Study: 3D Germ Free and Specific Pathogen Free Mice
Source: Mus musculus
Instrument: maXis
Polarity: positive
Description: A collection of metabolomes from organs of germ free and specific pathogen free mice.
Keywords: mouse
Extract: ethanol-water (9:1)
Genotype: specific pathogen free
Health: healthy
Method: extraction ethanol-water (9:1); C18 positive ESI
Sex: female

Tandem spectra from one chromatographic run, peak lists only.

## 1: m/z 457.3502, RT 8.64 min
109.1017;6.1%
110.0901;7.1%
119.0866;7.6%
123.1223;7.7%
148.1237;5.6%
154.0804;5.6%
163.1163;8.3%
175.0637;6.6%
184.0795;13.9%
197.0848;7.4%
225.0677;6.1%
243.0773;6.1%
247.2041;5.3%
259.1366;7.4%
269.1413;5.9%
271.9433;8.7%
293.0990;7.9%
303.1965;7.3%
327.1502;9.4%
347.2529;5.6%
355.2142;6.8%
390.3014;6.8%
411.2515;5.4%
411.3200;5.7%
413.2897;5.4%
452.3223;5.6%
455.3256;6.2%
457.3500;100.0%

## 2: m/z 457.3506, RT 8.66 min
107.0538;7.1%
118.0908;9.3%
119.0865;6.5%
132.1047;9.1%
181.0845;5.4%
187.0633;7.8%
189.1543;5.3%
196.0924;6.8%
215.1446;6.9%
219.1310;5.7%
247.2466;6.3%
248.2425;6.2%
254.2953;7.3%
256.9522;5.8%
260.1292;5.5%
284.1701;6.2%
289.0900;8.8%
327.2325;6.2%
329.1591;7.4%
341.0099;7.7%
343.1276;6.8%
372.2421;5.9%
411.2228;7.6%
414.3105;6.9%
450.4045;5.4%
454.3703;6.9%
455.3326;5.4%
457.3519;100.0%

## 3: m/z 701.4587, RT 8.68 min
86.1014;4.3%
87.1193;4.3%
100.9750;4.7%
126.0776;4.2%
141.1320;5.9%
181.8532;4.4%
183.8638;4.8%
184.0756;100.0%
185.0777;5.7%
206.1442;4.0%
227.1264;4.3%
237.1113;4.2%
253.1019;4.3%
307.8662;4.3%
314.1833;5.8%
335.2218;7.6%
343.2186;4.2%
345.2040;4.8%
365.1204;4.3%
379.2845;6.8%
386.8688;4.0%
440.9921;4.2%
451.1899;4.3%
469.9896;4.0%
519.4896;4.5%
563.3488;4.2%
699.4427;5.6%
701.4605;55.3%

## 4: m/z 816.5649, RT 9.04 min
125.0083;7.7%
153.1931;7.5%
168.0652;7.3%
176.1169;7.6%
183.1284;7.4%
183.7772;9.8%
184.0762;100.0%
185.0801;7.5%
186.0965;6.9%
203.1864;7.2%
308.2982;6.6%
313.2692;7.2%
341.2990;16.3%
359.2523;7.2%
377.2789;6.6%
387.3100;7.7%
464.3818;8.1%
489.3480;8.4%
524.2841;8.4%
629.4674;8.3%
630.4612;14.0%
640.5031;6.8%
697.5146;8.2%
753.4688;8.0%
754.4684;8.5%
798.5550;13.8%
812.5316;7.3%
813.5460;12.7%

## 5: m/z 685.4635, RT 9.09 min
106.0771;9.5%
172.1068;9.1%
189.0450;7.5%
206.1612;9.4%
213.2101;7.9%
249.1454;7.9%
265.1028;7.6%
267.1003;8.1%
278.1306;8.9%
304.1904;7.2%
315.1916;8.1%
334.1367;8.1%
335.2195;7.4%
349.1520;7.5%
373.2312;13.8%
377.3066;11.0%
381.1619;9.4%
391.3110;7.5%
397.4098;8.1%
415.1463;7.5%
415.1787;8.6%
421.3335;7.2%
427.2159;8.1%
434.3216;7.7%
514.3146;8.8%
607.4533;7.6%
683.4381;14.5%
685.4642;100.0%

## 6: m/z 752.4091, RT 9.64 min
87.0506;12.8%
117.0966;13.5%
123.0493;9.1%
177.1156;10.8%
184.0735;16.7%
203.0307;9.7%
206.0869;10.3%
239.2431;9.9%
273.0881;10.3%
287.2273;10.4%
330.2780;9.4%
333.1380;9.6%
398.3651;10.8%
464.3178;9.2%
471.0411;9.7%
538.3903;17.1%
545.3840;11.8%
582.3383;9.1%
612.4441;10.8%
706.3099;10.8%
709.3798;100.0%
710.3869;47.3%
710.5850;10.6%
711.3833;52.0%
712.3855;20.2%
713.3765;14.0%
749.5306;9.6%
749.8312;10.8%

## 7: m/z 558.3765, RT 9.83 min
180.1377;15.7%
190.1253;42.4%
206.1438;11.8%
208.1351;32.9%
208.1722;14.5%
234.1205;12.7%
236.1277;47.7%
252.1254;11.5%
253.1281;12.4%
254.1414;43.6%
255.1439;15.7%
272.1460;12.0%
276.1268;15.7%
303.1596;15.4%
305.1689;30.9%
310.7673;11.0%
377.1321;12.4%
386.2329;13.6%
388.2427;26.9%
389.2468;19.1%
422.2066;12.5%
446.2521;16.4%
448.2687;46.1%
498.3503;20.7%
500.3680;100.0%
501.0923;11.0%
501.3803;14.3%
558.3710;21.4%

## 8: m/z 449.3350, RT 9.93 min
96.0958;11.5%
127.1553;13.1%
137.0341;15.9%
141.0962;10.2%
143.1507;12.4%
150.0892;17.3%
151.1137;14.1%
151.1553;10.6%
191.1054;10.6%
192.0987;12.0%
199.1686;11.3%
207.1008;11.7%
253.9589;11.7%
301.1416;16.6%
322.1635;11.1%
335.2633;13.3%
351.2940;12.4%
353.1892;11.1%
379.3624;10.9%
413.2675;100.0%
413.3432;11.3%
414.2698;28.5%
415.2736;14.1%
418.1967;11.5%
434.3745;10.0%
441.3165;10.2%
447.2946;12.0%
447.3465;34.5%

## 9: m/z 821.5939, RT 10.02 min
180.0854;16.5%
184.0751;100.0%
229.0449;9.3%
273.1044;10.8%
291.2230;9.7%
306.2425;9.5%
331.2322;12.6%
359.2147;12.6%
360.1722;9.1%
370.2769;10.6%
394.7865;11.2%
417.1775;9.5%
427.1757;14.8%
489.3393;10.2%
499.2120;9.1%
537.3938;24.3%
569.6718;12.2%
579.3151;9.7%
605.0333;9.7%
617.5078;12.4%
651.3245;10.2%
653.4163;12.1%
663.4442;18.7%
800.5773;13.9%
818.5750;14.1%
818.6349;11.0%
819.5982;12.1%
821.5933;75.1%

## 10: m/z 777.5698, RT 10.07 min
95.0893;8.8%
113.0777;8.4%
160.1040;11.3%
177.1130;8.1%
184.0752;100.0%
185.0754;13.7%
223.0620;8.2%
227.9544;8.5%
235.1348;8.5%
275.0132;7.6%
295.2192;7.6%
320.9558;8.4%
321.2942;7.8%
371.1422;9.0%
391.2047;11.2%
475.8986;7.9%
490.4307;7.9%
511.2985;10.3%
521.5889;8.5%
537.3867;8.5%
544.5118;8.7%
563.3890;10.9%
576.4770;7.8%
602.4059;7.6%
633.5159;9.9%
641.5404;7.8%
735.4924;7.6%
777.5670;36.5%

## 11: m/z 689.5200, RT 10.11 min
87.0490;10.0%
133.0908;7.2%
173.0996;7.2%
176.2099;7.2%
180.1420;7.5%
182.1244;6.8%
184.8925;6.6%
195.9927;7.9%
210.1537;6.7%
217.1792;6.7%
228.0900;6.8%
299.7524;10.7%
353.1534;7.2%
385.1744;7.3%
391.2175;6.3%
435.3008;6.6%
437.2162;8.0%
438.2005;6.8%
470.3180;6.9%
473.0637;6.3%
527.1619;6.4%
538.2001;6.4%
586.3956;7.0%
625.5764;6.8%
686.4492;13.4%
686.4658;6.7%
687.5332;7.0%
689.5132;100.0%

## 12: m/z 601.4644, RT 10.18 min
81.0777;6.4%
95.0912;5.1%
139.0896;4.9%
197.1208;4.8%
200.8698;5.7%
201.1629;5.2%
202.2130;4.9%
218.0906;5.7%
245.1547;5.3%
252.1380;5.6%
255.0534;5.4%
255.1233;5.2%
284.8136;5.8%
311.2618;5.2%
319.2203;5.7%
323.1961;5.1%
333.1816;5.4%
349.1854;6.5%
363.2839;6.3%
409.1575;7.6%
433.3801;5.8%
488.3771;5.1%
530.5387;5.0%
545.4260;4.8%
547.3496;5.3%
555.5324;6.5%
599.5358;4.8%
601.4639;100.0%
